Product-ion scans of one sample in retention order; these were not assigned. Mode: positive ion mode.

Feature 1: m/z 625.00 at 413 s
511.1583|8
475.0983|6
454.1196|19
453.1160|100
414.1268|4
413.1240|18
356.0854|6
355.0821|27
298.0438|6
297.0403|32
274.2747|13
265.1081|12
229.0479|5
207.0659|32
189.0554|18
150.0275|4
149.0236|60
121.0290|9

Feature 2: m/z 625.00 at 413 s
511.1578|5
475.0980|6
454.1193|20
453.1164|100
413.1237|17
356.0847|5
355.0816|25
298.0435|5
297.0399|30
289.1891|6
274.2748|7
265.1079|10
229.0479|4
207.0658|29
189.0551|16
150.0271|4
149.0238|47
121.0288|8

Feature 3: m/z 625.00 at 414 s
511.1579|4
475.0983|6
454.1202|20
453.1166|100
413.1235|15
356.0851|4
355.0818|23
298.0434|4
297.0400|26
289.1891|9
274.2746|4
265.1082|9
229.0475|4
207.0658|26
189.0553|14
150.0273|4
149.0238|44
121.0289|7

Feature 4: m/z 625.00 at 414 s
511.1579|13
475.0977|11
454.1191|26
453.1162|100
413.1237|23
356.0848|6
355.0815|34
298.0432|6
297.0397|38
289.1889|22
272.2375|6
265.1079|16
229.0479|6
207.0656|44
189.0552|20
150.0273|6
149.0237|71
121.0286|11

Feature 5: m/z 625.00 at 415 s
511.1578|22
475.0983|11
454.1192|24
453.1160|100
413.1237|20
355.0817|29
297.0396|33
289.1890|31
284.2377|7
272.2378|9
265.1079|18
236.1439|7
230.2486|7
229.0477|6
207.0657|45
189.0551|17
149.0237|69
121.0287|10

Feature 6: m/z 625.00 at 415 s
512.1617|7
511.1583|26
475.0984|11
454.1197|24
453.1163|100
413.1237|18
355.0819|27
327.1424|13
297.0401|30
289.1895|28
284.2377|7
272.2382|9
265.1081|18
236.1440|7
207.0658|45
189.0551|16
149.0238|68
121.0288|11

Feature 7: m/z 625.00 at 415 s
511.1579|17
475.0980|11
454.1196|27
453.1164|100
413.1237|17
355.0818|27
327.1423|16
297.0401|31
289.1893|16
284.2381|6
272.2375|7
265.1080|16
229.0478|7
207.0658|42
189.0552|16
150.0274|6
149.0237|69
121.0289|12

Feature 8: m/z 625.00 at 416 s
511.1580|9
475.0978|10
454.1191|19
453.1159|100
413.1236|17
356.0847|5
355.0814|27
327.1420|15
297.0397|30
289.1894|7
272.2376|6
265.1077|14
229.0477|6
207.0657|37
189.0552|16
150.0273|5
149.0237|66
121.0287|12

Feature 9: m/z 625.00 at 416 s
475.0980|8
454.1196|19
453.1163|100
413.1238|13
356.0852|4
355.0817|20
339.1576|4
327.1422|10
298.0433|4
297.0399|23
272.2378|4
265.1080|10
229.0476|5
207.0658|28
189.0553|12
150.0273|4
149.0238|50
121.0289|9

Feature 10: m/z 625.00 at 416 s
475.0985|9
454.1197|27
453.1168|100
413.1239|16
356.0857|5
355.0817|25
339.1573|8
327.1421|10
297.0401|28
284.2381|5
272.2379|6
265.1081|12
229.0479|7
207.0659|34
189.0552|14
150.0276|5
149.0239|61
121.0290|11

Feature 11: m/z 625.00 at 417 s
475.0981|10
454.1195|25
453.1163|100
413.1236|15
356.0852|5
355.0817|25
339.1574|9
327.1422|6
297.0399|26
284.2381|7
272.2382|7
265.1079|12
229.0478|7
207.0659|34
189.0551|14
150.0271|5
149.0237|61
121.0288|11

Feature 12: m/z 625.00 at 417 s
475.0982|10
454.1194|24
453.1161|100
413.1235|15
355.0817|23
339.1573|7
297.0399|25
286.2533|4
284.2379|8
272.2377|8
268.2062|5
265.1080|12
229.0480|6
207.0658|33
189.0553|13
150.0274|5
149.0237|59
121.0288|11

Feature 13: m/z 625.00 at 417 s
475.0978|10
454.1190|24
453.1159|100
413.1233|16
356.0854|4
355.0814|24
297.0403|26
286.2533|5
284.2378|8
272.2378|9
268.2062|5
265.1079|11
229.0480|6
207.0658|35
189.0553|13
150.0270|5
149.0237|61
121.0287|11

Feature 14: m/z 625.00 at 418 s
569.2234|5
475.0976|10
454.1189|23
453.1159|100
413.1236|16
355.0818|23
297.0400|25
286.2530|6
284.2379|9
272.2376|10
268.2064|7
265.1082|12
229.0478|7
225.1966|10
207.0658|35
189.0553|13
149.0236|60
121.0287|11

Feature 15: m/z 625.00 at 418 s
569.2233|12
475.0977|10
454.1193|22
453.1158|100
413.1233|16
355.0817|23
297.0398|24
284.2381|13
272.2381|15
268.2065|12
265.1088|14
225.1967|33
207.0657|39
189.0553|14
149.0237|63
143.1181|11
121.0289|12
100.1125|16

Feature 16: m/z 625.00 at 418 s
569.2225|30
454.1194|20
453.1158|92
413.1239|17
355.0816|23
297.0399|23
284.2378|24
272.2378|25
268.2068|26
265.1086|17
254.1908|15
226.1997|15
225.1968|100
222.1279|17
207.0658|44
149.0238|66
143.1182|31
100.1123|45

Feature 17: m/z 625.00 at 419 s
569.2242|21
453.1177|25
339.1577|13
284.2383|16
272.2387|17
268.2070|21
226.2003|15
225.1973|100
222.1284|13
207.0663|20
149.0237|24
143.1185|32
100.1126|69
84.9600|12
84.0818|23
83.0860|42
61.0399|35
55.0545|27

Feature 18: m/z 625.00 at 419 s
569.2223|32
453.1159|12
373.1986|14
339.1571|16
286.2533|12
284.2377|21
272.2378|21
268.2063|27
266.1906|12
254.1909|15
226.1995|15
225.1966|100
222.1279|16
207.0664|20
149.0238|20
143.1182|31
100.1124|44
83.0859|13

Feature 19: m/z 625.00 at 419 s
569.2221|47
497.1418|23
373.1984|26
339.1566|18
286.2533|17
284.2373|27
272.2375|28
268.2067|33
266.1909|16
265.1107|15
254.1909|20
226.2002|16
225.1966|100
222.1282|16
207.0664|23
149.0241|21
143.1180|32
100.1125|42

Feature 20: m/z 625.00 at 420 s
569.2225|76
497.1417|54
373.1991|41
286.2524|28
284.2380|47
280.2071|23
272.2373|46
268.2069|50
266.1909|27
265.1096|24
258.2414|21
254.1906|34
225.1967|100
207.0661|38
198.2221|24
149.0238|31
143.1181|33
100.1122|46

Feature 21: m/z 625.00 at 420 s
569.2217|100
497.1419|79
413.1229|28
373.1983|46
286.2527|38
284.2376|64
280.2064|29
272.2375|61
268.2066|59
266.1913|37
265.1100|38
258.2413|62
254.1905|42
225.1968|74
207.0663|53
198.2221|75
149.0237|47
100.1124|37

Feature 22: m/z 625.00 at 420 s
569.2217|73
497.1419|61
413.1232|29
373.1986|26
286.2526|32
284.2378|56
280.2061|28
272.2376|49
268.2065|44
266.1905|31
265.1086|30
258.2432|76
254.1904|32
252.1754|23
225.1965|25
207.0660|44
198.2220|100
149.0232|38

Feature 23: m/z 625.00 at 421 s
569.2220|51
497.1414|40
413.1233|25
286.2527|34
284.2375|51
282.2216|24
280.2066|25
279.0939|17
272.2381|47
268.2061|35
266.1906|27
265.1092|27
258.2425|71
254.1902|26
252.1750|25
207.0658|44
198.2221|100
149.0234|32

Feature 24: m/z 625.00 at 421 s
569.2224|39
497.1419|30
413.1231|27
286.2530|48
284.2372|63
282.2219|39
280.2069|33
272.2383|60
270.2387|30
268.2058|41
266.1914|37
265.1086|32
258.2421|72
254.1908|33
252.1751|42
207.0659|52
198.2220|100
149.0236|41

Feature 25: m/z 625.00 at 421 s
330.2645|44
286.2531|39
284.2376|46
282.2223|32
280.2064|25
279.0950|19
272.2386|43
270.2415|100
268.2062|32
266.1907|27
265.1081|23
258.2421|34
254.1905|23
252.1749|34
207.0659|33
198.2222|41
149.0238|29
116.0707|63

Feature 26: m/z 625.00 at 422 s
331.2677|10
330.2642|49
286.2532|15
284.2379|15
282.2224|10
280.2068|9
279.0943|6
272.2393|17
271.2457|17
270.2424|100
268.2062|12
266.1910|11
265.1077|8
254.1904|8
252.1748|11
207.0654|11
149.0238|10
116.0710|68

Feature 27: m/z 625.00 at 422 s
331.2676|10
330.2646|52
286.2535|7
284.2378|8
282.2218|4
280.2068|5
272.2402|9
271.2465|18
270.2431|100
268.2065|7
266.1909|6
265.1086|4
254.1905|5
252.1754|5
207.0656|6
149.0237|5
117.0738|5
116.0709|68

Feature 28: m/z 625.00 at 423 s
331.2678|11
330.2647|54
286.2528|5
284.2379|6
280.2072|4
272.2405|8
271.2466|19
270.2434|100
268.2064|5
266.1912|5
265.1084|3
254.1902|4
252.1753|4
207.0658|5
149.0240|4
117.0740|5
116.0711|71
74.0609|4

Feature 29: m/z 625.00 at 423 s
497.1430|4
357.2050|4
331.2679|11
330.2645|54
286.2535|5
284.2379|6
280.2068|4
272.2405|8
271.2463|19
270.2433|100
268.2062|6
266.1911|5
254.1910|4
240.2327|8
207.0657|5
149.0236|4
117.0737|4
116.0710|69

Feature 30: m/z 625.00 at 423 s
583.2615|5
445.2703|10
423.2892|6
357.2042|7
331.2679|9
330.2645|53
286.2533|7
284.2381|8
272.2399|9
271.2464|18
270.2432|100
268.2061|8
266.1912|7
254.1910|6
241.2363|10
240.2329|59
207.0655|7
116.0711|65

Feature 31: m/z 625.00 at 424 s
583.2573|8
446.2743|11
445.2711|47
423.2893|29
357.2045|12
330.2647|44
286.2533|11
284.2382|13
272.2396|13
271.2463|15
270.2433|90
268.2067|10
266.1910|10
241.2344|14
240.2328|100
207.0649|10
206.0465|17
116.0711|55

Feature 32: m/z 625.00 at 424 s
569.2586|4
461.2411|3
446.2742|5
445.2710|23
424.2931|4
423.2897|16
357.2048|3
330.2650|6
307.2726|3
286.2534|3
284.2375|4
272.2385|3
270.2426|12
241.2357|15
240.2329|100
207.0642|3
206.0464|8
116.0710|7

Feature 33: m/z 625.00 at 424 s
569.2582|4
511.1587|2
461.2414|2
446.2746|3
445.2711|16
424.2930|3
423.2896|12
365.2784|2
307.2726|3
284.2381|2
270.2405|3
265.1081|3
241.2366|16
240.2332|100
207.0640|2
206.0463|6
183.1749|2
116.0709|2

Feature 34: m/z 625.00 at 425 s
569.2579|4
511.1587|3
461.2418|2
446.2740|2
445.2713|10
424.2927|2
423.2896|8
365.2783|2
307.2725|2
286.2535|1
284.2381|2
272.2385|1
265.1081|3
241.2359|15
240.2330|100
207.0649|2
206.0466|4
183.1750|2

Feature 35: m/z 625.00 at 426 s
569.2582|6
511.1585|17
508.2898|5
445.2704|7
365.2779|5
286.2535|8
284.2378|8
272.2379|6
268.2065|6
266.1908|6
265.1082|14
254.1907|5
252.1761|5
241.2363|17
240.2331|100
222.1283|5
207.0660|8
149.0238|6

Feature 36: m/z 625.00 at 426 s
511.1591|26
508.2891|11
309.1320|16
286.2535|19
284.2379|19
280.2073|11
272.2379|15
270.2236|10
268.2068|15
266.1909|12
265.1085|22
254.1915|11
252.1761|10
241.2362|16
240.2331|100
222.1287|18
207.0663|15
149.0239|11

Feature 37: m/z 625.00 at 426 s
525.1973|34
511.1585|43
425.1587|27
387.1589|27
309.1324|57
286.2535|57
284.2381|44
280.2062|27
272.2377|34
268.2070|38
266.1912|31
265.1080|47
254.1911|25
240.2330|100
222.1286|73
207.0662|35
149.0240|29
91.0548|24

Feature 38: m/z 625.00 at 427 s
525.1973|59
511.1585|59
425.1596|31
339.1573|32
309.1320|67
286.2541|71
284.2380|50
280.2066|34
272.2379|42
268.2069|42
266.1912|32
265.1082|61
240.2333|51
236.1439|31
222.1283|100
207.0665|48
149.0238|37
91.0546|30

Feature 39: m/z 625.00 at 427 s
525.1958|66
511.1590|82
339.1577|47
309.1318|51
298.2537|26
286.2534|74
284.2379|44
280.2061|30
272.2379|36
268.2066|38
266.1914|26
265.1080|75
254.1910|27
236.1436|40
222.1284|100
207.0661|49
149.0237|40
91.0545|25

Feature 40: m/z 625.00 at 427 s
525.1962|60
512.1619|25
511.1582|100
353.1938|26
339.1576|48
309.1319|33
298.2542|24
286.2535|66
284.2377|40
280.2065|26
272.2381|32
268.2064|31
265.1078|82
240.1751|26
236.1439|44
222.1279|79
207.0662|54
149.0238|43

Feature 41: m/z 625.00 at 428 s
525.1967|48
512.1617|24
511.1581|100
451.1010|21
353.1942|23
339.1578|34
298.2540|22
286.2538|61
284.2377|33
280.2063|21
272.2375|27
268.2061|29
265.1081|77
240.1754|32
236.1442|34
222.1278|49
207.0662|50
149.0238|41

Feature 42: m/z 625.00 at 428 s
525.1956|45
512.1617|24
511.1578|100
353.1935|21
339.1562|22
311.1472|36
298.2534|26
286.2534|63
284.2380|34
280.2070|27
272.2380|30
268.2065|31
265.1078|80
240.1749|45
236.1441|30
222.1281|41
207.0663|52
149.0236|41

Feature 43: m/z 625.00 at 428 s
525.1959|49
511.1579|100
311.1471|64
298.2531|32
286.2534|76
284.2379|43
280.2066|30
272.2380|34
268.2068|39
266.1909|27
265.1078|90
254.1907|26
250.1602|29
240.1752|61
236.1448|29
222.1275|31
207.0662|59
149.0239|48

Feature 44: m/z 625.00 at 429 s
525.1967|59
511.1576|94
425.1599|46
311.1471|92
298.2534|42
286.2533|100
284.2380|58
280.2070|43
272.2378|42
268.2066|48
266.1912|39
265.1078|99
254.1912|39
252.1744|33
250.1595|43
240.1751|71
207.0655|68
149.0235|55

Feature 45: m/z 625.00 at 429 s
525.1954|45
511.1573|73
425.1587|43
311.1470|78
298.2529|41
286.2534|100
284.2372|56
282.2216|36
280.2063|43
272.2372|38
268.2066|45
266.1908|36
265.1077|86
254.1913|47
250.1585|34
240.1745|46
207.0655|58
149.0235|46

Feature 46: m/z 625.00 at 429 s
519.1851|32
511.1578|64
425.1599|35
311.1472|50
298.2535|38
286.2535|100
284.2372|50
282.2214|36
280.2061|44
272.2374|36
268.2067|46
266.1905|31
265.1074|74
254.1909|59
252.1750|32
250.1593|33
207.0660|53
149.0233|41

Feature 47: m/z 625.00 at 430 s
519.1841|40
511.1579|63
425.1602|31
311.1472|38
298.2533|47
286.2539|100
284.2377|54
282.2217|37
280.2070|47
279.0940|29
272.2375|37
268.2062|50
266.1905|31
265.1077|75
254.1908|68
250.1595|29
207.0661|56
149.0237|41

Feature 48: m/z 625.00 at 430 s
519.1850|48
511.1580|62
339.1572|31
311.1470|33
298.2539|53
286.2537|100
284.2375|58
282.2223|38
280.2068|49
279.0951|31
272.2383|43
270.2225|31
268.2067|57
265.1080|66
254.1911|66
207.0659|52
201.0466|31
149.0237|37

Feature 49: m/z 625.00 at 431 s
519.1843|56
511.1577|59
353.1571|63
311.1463|46
298.2535|59
286.2537|100
284.2379|60
282.2215|39
280.2065|45
279.0934|32
272.2381|42
270.2221|30
268.2065|63
265.1079|69
254.1907|59
207.0657|56
201.0470|30
149.0239|42

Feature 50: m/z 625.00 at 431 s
519.1841|59
511.1583|42
353.1574|100
311.1476|67
298.2539|56
286.2536|96
284.2375|56
282.2225|36
280.2064|46
279.0943|31
272.2391|44
270.2224|30
268.2065|61
265.1078|60
254.1912|52
207.0659|56
201.0473|30
149.0238|42

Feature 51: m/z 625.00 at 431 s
573.2886|28
539.2131|27
519.1849|56
353.1573|100
331.1524|52
311.1471|62
298.2533|48
286.2536|82
284.2376|47
282.2222|32
280.2061|34
272.2389|34
268.2069|48
265.1078|44
254.1906|34
214.2535|30
207.0661|49
149.0239|38

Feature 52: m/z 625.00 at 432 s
573.2882|34
539.2119|40
519.1842|60
353.1578|100
331.1523|96
311.1469|64
298.2538|52
286.2538|97
284.2378|49
282.2223|32
280.2065|37
272.2387|38
268.2066|50
265.1077|46
254.1905|34
214.2534|79
207.0656|48
149.0240|39

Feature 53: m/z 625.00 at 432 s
539.2114|33
519.1841|46
353.1578|56
331.1526|87
311.1469|33
298.2538|38
286.2535|74
284.2379|34
282.2221|21
280.2070|27
272.2384|25
268.2064|32
266.1905|24
265.1077|29
254.1906|24
214.2536|100
207.0662|35
149.0241|28

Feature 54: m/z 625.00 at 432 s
539.2125|31
519.1843|34
353.1577|23
331.1522|68
298.2533|28
286.2539|59
284.2380|26
282.2222|14
280.2061|21
272.2381|18
268.2064|21
266.1907|19
265.1078|18
254.1908|19
215.2572|15
214.2537|100
207.0662|24
149.0237|22

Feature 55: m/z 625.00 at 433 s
539.2125|31
519.1840|36
511.1580|20
331.1525|54
298.2535|32
286.2536|59
284.2376|25
280.2062|19
272.2381|17
268.2060|17
266.1907|19
265.1078|19
254.1908|22
215.2568|16
214.2534|100
207.0657|23
201.0470|16
149.0237|21

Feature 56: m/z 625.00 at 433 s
539.2125|36
519.1843|47
511.1583|33
331.1526|45
298.2535|45
286.2536|70
284.2379|30
282.2219|18
280.2068|25
272.2374|21
268.2060|22
266.1908|25
265.1075|21
256.2056|20
254.1907|34
214.2538|100
207.0663|30
149.0233|25

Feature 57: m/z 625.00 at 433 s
539.2128|35
519.1846|63
511.1581|50
331.1524|32
298.2534|70
286.2534|100
284.2373|43
280.2067|39
279.0942|26
272.2375|30
268.2060|32
266.1909|32
265.1081|29
256.2061|31
254.1910|62
214.2535|87
207.0658|43
149.0241|35

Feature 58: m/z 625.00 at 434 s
519.1841|61
511.1584|44
299.1834|48
298.2528|71
286.2531|100
284.2379|43
280.2064|44
279.0941|27
272.2377|28
268.2064|40
266.1909|30
265.1089|31
256.2069|32
254.1905|86
214.2535|46
207.0658|39
201.0475|27
149.0238|37

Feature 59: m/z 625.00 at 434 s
573.2878|34
519.1840|58
511.1576|28
301.1884|33
299.1832|91
298.2531|65
286.2533|100
284.2379|44
280.2067|49
279.0943|26
272.2376|29
268.2065|43
266.1901|30
265.1081|30
256.2058|26
254.1908|97
207.0662|36
149.0237|31

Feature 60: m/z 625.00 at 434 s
573.2887|25
519.1846|36
505.3347|19
301.1885|23
299.1833|100
298.2539|41
286.2533|65
284.2374|25
282.2229|19
280.2068|28
279.0941|18
268.2061|28
266.1911|21
256.2063|19
254.1910|69
236.1437|20
207.0664|23
149.0244|18

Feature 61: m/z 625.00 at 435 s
519.1855|31
505.3348|22
431.2621|22
299.1841|100
298.2541|36
286.2538|66
284.2380|26
282.2226|21
280.2065|24
268.2068|28
266.1911|21
265.1097|18
256.2064|18
254.1913|68
236.1440|27
228.2691|35
207.0665|20
172.1702|36

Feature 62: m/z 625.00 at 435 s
519.1843|32
505.3352|31
431.2610|32
299.1838|86
298.2538|42
286.2532|80
284.2382|32
282.2223|25
280.2074|27
268.2065|28
266.1915|27
265.1092|23
256.2063|22
254.1911|100
236.1442|48
228.2692|93
222.1280|22
172.1701|49

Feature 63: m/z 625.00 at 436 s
519.1835|16
505.3351|23
431.2611|22
299.1837|30
298.2534|26
286.2533|46
284.2379|19
282.2224|15
280.2068|16
268.2064|17
266.1909|18
254.1912|68
236.1442|36
229.2727|17
228.2695|100
222.1275|16
221.1202|15
172.1702|23

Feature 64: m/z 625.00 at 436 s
511.1578|19
505.3355|21
431.2622|24
298.2535|22
286.2535|36
284.2381|15
280.2067|13
268.2063|12
266.1909|15
265.1089|12
254.1911|54
236.1442|36
229.2731|16
228.2693|100
222.1276|14
221.1207|15
207.0662|14
172.1700|11

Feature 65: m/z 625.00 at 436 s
511.1576|29
505.3348|23
495.1271|19
431.2619|28
298.2534|23
286.2534|34
284.2380|15
280.2067|13
268.2059|13
266.1910|16
254.1910|43
236.1438|38
229.2730|16
228.2691|100
222.1273|13
221.1207|15
219.1877|18
207.0658|14

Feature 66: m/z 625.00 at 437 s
511.1580|45
505.3351|33
495.1268|64
431.2622|43
298.2538|30
286.2537|45
284.2379|18
280.2064|18
268.2066|18
266.1911|24
254.1913|40
242.2851|18
236.1443|42
229.2726|16
228.2694|100
221.1209|17
219.1876|33
207.0664|19

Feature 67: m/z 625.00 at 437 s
617.3154|14
511.1581|34
505.3347|28
496.1302|25
495.1268|100
431.2618|39
298.2537|24
286.2541|33
284.2379|14
280.2071|14
268.2068|14
266.1908|17
254.1908|22
242.2853|14
236.1442|23
228.2693|45
219.1881|31
207.0663|14

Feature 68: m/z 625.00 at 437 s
617.3163|9
569.2167|9
511.1581|19
505.3353|20
496.1306|25
495.1270|100
431.2620|27
298.2539|19
286.2534|21
284.2386|8
280.2074|9
268.2069|8
266.1913|11
254.1912|10
236.1442|10
228.2693|16
219.1879|17
149.0240|8

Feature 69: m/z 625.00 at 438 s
569.2162|8
511.1582|14
505.3354|21
496.1303|24
495.1266|100
431.2618|25
298.2534|17
286.2537|19
284.2385|7
282.2219|6
280.2066|7
268.2065|6
266.1904|8
254.1907|7
228.2687|7
219.1879|9
207.0666|6
149.0240|7

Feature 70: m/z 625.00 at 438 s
569.2149|9
525.1962|6
511.1580|12
506.3392|6
505.3352|24
496.1305|23
495.1268|100
432.2656|6
431.2621|27
298.2536|17
286.2537|19
284.2382|6
268.2066|6
266.1910|7
254.1909|7
219.1880|6
207.0662|6
149.0238|7

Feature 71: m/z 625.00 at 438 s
569.2145|15
525.1967|8
511.1584|13
506.3392|8
505.3357|36
496.1305|23
495.1269|100
432.2654|7
431.2620|39
298.2537|21
286.2537|25
284.2392|7
280.2071|7
268.2077|7
266.1908|8
265.1107|7
254.1912|8
207.0666|7

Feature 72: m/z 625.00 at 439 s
569.2155|33
543.1467|13
525.1971|13
511.1582|16
506.3394|17
505.3356|69
496.1306|23
495.1271|100
432.2660|15
431.2621|70
298.2538|32
286.2538|40
284.2397|12
280.2073|12
268.2071|12
265.1099|12
262.1778|11
254.1916|13

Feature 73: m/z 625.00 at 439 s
570.2203|13
569.2177|52
543.1470|15
511.1581|15
506.3392|23
505.3363|100
495.1273|59
432.2657|19
431.2625|90
298.2536|34
286.2541|49
284.2383|15
280.2065|14
268.2073|14
266.1912|14
265.1104|17
262.1783|27
254.1917|15

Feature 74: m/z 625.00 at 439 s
617.3149|14
570.2214|16
569.2177|56
560.2480|16
543.1467|13
506.3388|25
505.3355|100
495.1273|20
432.2658|17
431.2623|84
298.2536|27
286.2539|42
284.2384|13
280.2067|13
268.2068|13
266.1914|12
265.1107|15
262.1781|34

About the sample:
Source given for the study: cover crops
Setting: hydroponic
Method: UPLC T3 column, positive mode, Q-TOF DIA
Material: root exudate
Data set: CoverCrop RootExudates LCMS/MS DIA
